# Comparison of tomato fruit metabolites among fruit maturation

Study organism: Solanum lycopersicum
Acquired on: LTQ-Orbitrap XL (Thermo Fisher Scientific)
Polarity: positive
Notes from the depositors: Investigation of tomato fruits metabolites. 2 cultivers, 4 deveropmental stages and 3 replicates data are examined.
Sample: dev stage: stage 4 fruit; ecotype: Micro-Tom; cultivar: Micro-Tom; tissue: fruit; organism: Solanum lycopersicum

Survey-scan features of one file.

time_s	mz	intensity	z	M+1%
425	186.149	5.3e4	-	-
425	458.159	4.8e4	-	-
427	405.175	3.5e5	1	19
427	243.123	1.7e5	1	16
427	450.233	7.3e4	1	16
427	189.091	6.6e4	-	-
427	458.087	5.8e4	-	-
427	469.145	3.9e4	-	-
429	298.097	3.5e5	1	10
429	144.081	2.3e5	-	-
429	387.165	1.1e5	-	-
429	459.095	8.0e4	1	22
429	427.157	6.4e4	-	-
429	432.132	6.0e4	1	24
429	429.133	4.1e4	-	-
431	290.196	6.4e4	-	-
432	265.155	8.5e4	-	-
434	318.155	1.2e5	1	19
434	565.276	7.8e4	1	28
436	480.207	8.4e4	-	-
436	424.218	6.2e4	-	-
436	198.849	4.1e4	-	-
437	696.235	1.1e5	1	26
439	327.347	3.8e4	-	-
440	370.171	6.2e4	-	-
440	234.134	3.8e4	-	-
443	340.160	1.5e5	1	17
444	327.357	5.0e4	-	-
444	272.186	4.1e4	-	-
447	163.060	3.6e5	-	-
447	198.097	3.5e5	-	-
447	180.087	3.1e5	-	-
447	130.050	1.9e5	-	-
447	204.087	1.5e5	-	-
447	223.118	9.2e4	-	-
447	325.113	8.5e4	-	-
447	161.044	7.2e4	-	-
447	113.023	6.0e4	-	-
447	279.988	5.9e4	-	-
447	326.095	5.8e4	-	-
447	151.039	4.4e4	-	-
449	166.086	9.0e4	-	-
449	230.102	6.3e4	-	-
449	131.034	5.3e4	-	-
450	111.044	1.0e5	-	-
450	217.155	5.0e4	-	-
450	578.292	4.9e4	-	-
451	304.139	6.5e4	-	-
451	481.204	6.4e4	-	-
451	269.102	4.0e4	-	-
453	201.008	2.3e5	1	8
453	199.181	5.2e4	-	-
453	198.849	4.0e4	-	-
456	466.192	2.0e5	1	19
458	292.212	1.0e5	-	-
458	488.170	9.7e4	1	24
458	167.013	7.7e4	-	-
458	132.004	4.4e4	-	-
458	398.202	4.1e4	-	-
458	186.956	3.9e4	-	-
458	332.207	3.8e4	-	-
460	195.088	3.2e5	-	-
460	276.207	5.4e4	-	-
460	198.850	4.2e4	-	-
460	146.165	3.8e4	-	-
462	139.039	1.9e5	1	11
462	301.092	1.1e5	-	-
462	201.112	5.1e4	-	-
463	318.118	1.7e5	1	17
463	132.102	1.6e5	-	-
463	284.018	9.0e4	-	-
463	282.021	7.6e4	-	-
463	197.081	6.5e4	-	-
463	179.070	4.1e4	-	-
463	271.154	3.9e4	-	-
465	194.081	1.7e5	-	-
465	212.092	7.8e4	-	-
465	159.029	5.5e4	-	-
465	126.055	4.7e4	-	-
465	254.102	4.0e4	-	-
466	113.023	8.5e4	-	-
466	128.071	5.1e4	-	-
466	238.071	5.0e4	-	-
466	151.039	4.7e4	-	-
466	198.854	4.4e4	-	-
468	130.050	2.5e5	-	-
468	204.087	2.0e5	-	-
468	325.113	1.5e5	-	-
468	161.044	1.0e5	-	-
468	385.092	8.1e4	-	-
468	414.045	7.5e4	-	-
468	131.034	7.4e4	-	-
468	130.526	7.1e4	-	-
468	360.129	7.1e4	1	24
468	123.055	6.8e4	-	-
468	279.988	6.4e4	-	-
468	230.102	5.9e4	-	-
468	216.123	5.4e4	-	-
468	200.044	4.6e4	-	-
468	273.076	4.2e4	-	-
468	331.139	3.8e4	-	-
470	348.165	2.4e5	1	18
470	327.354	4.4e4	-	-
471	444.207	2.4e5	1	18
471	343.102	1.3e5	1	14
473	195.088	3.0e5	-	-
473	123.044	4.2e4	-	-
476	469.145	2.5e5	1	16
476	419.155	8.3e4	-	-
476	338.145	5.7e4	-	-
476	306.191	4.7e4	-	-
476	648.225	4.5e4	-	-
478	501.160	1.9e5	1	28
478	230.175	9.8e4	-	-
478	508.185	5.3e4	-	-
478	198.856	5.0e4	-	-
478	327.372	3.9e4	-	-
482	396.186	1.3e5	-	-
482	534.182	9.2e4	1	23
482	234.134	7.3e4	-	-
484	217.155	9.7e4	-	-
484	166.086	7.7e4	-	-
484	216.123	5.7e4	-	-
484	295.129	5.2e4	-	-
486	390.176	3.0e5	1	18
486	406.171	2.2e5	1	16
486	204.087	2.0e5	-	-
486	325.113	1.3e5	-	-
486	211.096	1.0e5	1	11
486	385.092	1.0e5	-	-
486	223.118	9.8e4	-	-
486	344.134	7.8e4	-	-
486	230.102	7.3e4	-	-
486	280.995	6.0e4	-	-
486	165.055	5.6e4	-	-
486	227.091	5.3e4	-	-
486	128.042	5.0e4	-	-
486	200.044	4.8e4	-	-
486	373.149	4.4e4	-	-
489	392.155	9.5e4	1	15
491	396.014	4.7e4	-	-
491	235.176	4.0e4	-	-
491	532.224	3.8e4	-	-
491	334.222	3.8e4	-	-
493	318.155	4.7e4	-	-
495	427.055	4.4e4	-	-
496	181.050	1.6e5	-	-
496	428.213	1.3e5	1	16
496	386.202	9.6e4	-	-
496	331.139	4.3e4	-	-
498	314.280	1.6e5	1	19
498	130.526	7.0e4	-	-
498	348.165	6.0e4	-	-
498	231.123	4.2e4	-	-
500	200.044	4.7e4	-	-
500	430.255	4.7e4	-	-
501	130.050	2.6e5	-	-
501	204.087	2.3e5	-	-
501	325.113	1.5e5	-	-
501	194.081	1.1e5	-	-
501	161.044	1.1e5	-	-
501	385.092	1.0e5	-	-
501	223.118	9.6e4	-	-
501	414.045	8.3e4	-	-
501	109.028	8.0e4	-	-
501	166.086	7.6e4	-	-
501	280.995	6.9e4	-	-
501	418.171	4.9e4	-	-
501	125.023	4.7e4	-	-
501	718.201	4.3e4	-	-
503	327.368	4.4e4	-	-
505	195.088	3.0e5	-	-
505	177.167	7.1e4	-	-
505	384.150	6.9e4	-	-
506	466.192	1.6e5	1	20
508	276.207	1.2e5	1	19
510	282.155	3.2e5	1	15
510	292.212	1.4e5	-	-
510	257.649	6.7e4	-	-
510	265.128	6.2e4	-	-
510	446.148	5.4e4	-	-
510	254.186	5.1e4	-	-
512	531.318	3.2e5	1	26
513	163.039	2.8e5	1	10
513	176.160	2.2e5	2	31
513	167.646	1.4e5	2	21
513	351.312	1.2e5	1	19
513	366.212	7.5e4	-	-
513	203.223	6.4e4	-	-
515	370.171	1.4e5	1	15
515	503.146	1.0e5	-	-
515	223.118	9.9e4	-	-
515	238.071	9.5e4	-	-
515	161.044	9.3e4	-	-
515	414.045	7.9e4	-	-
515	199.097	7.3e4	-	-
515	251.034	6.5e4	-	-
515	159.133	5.1e4	-	-
515	469.131	4.2e4	-	-
515	398.202	4.0e4	-	-
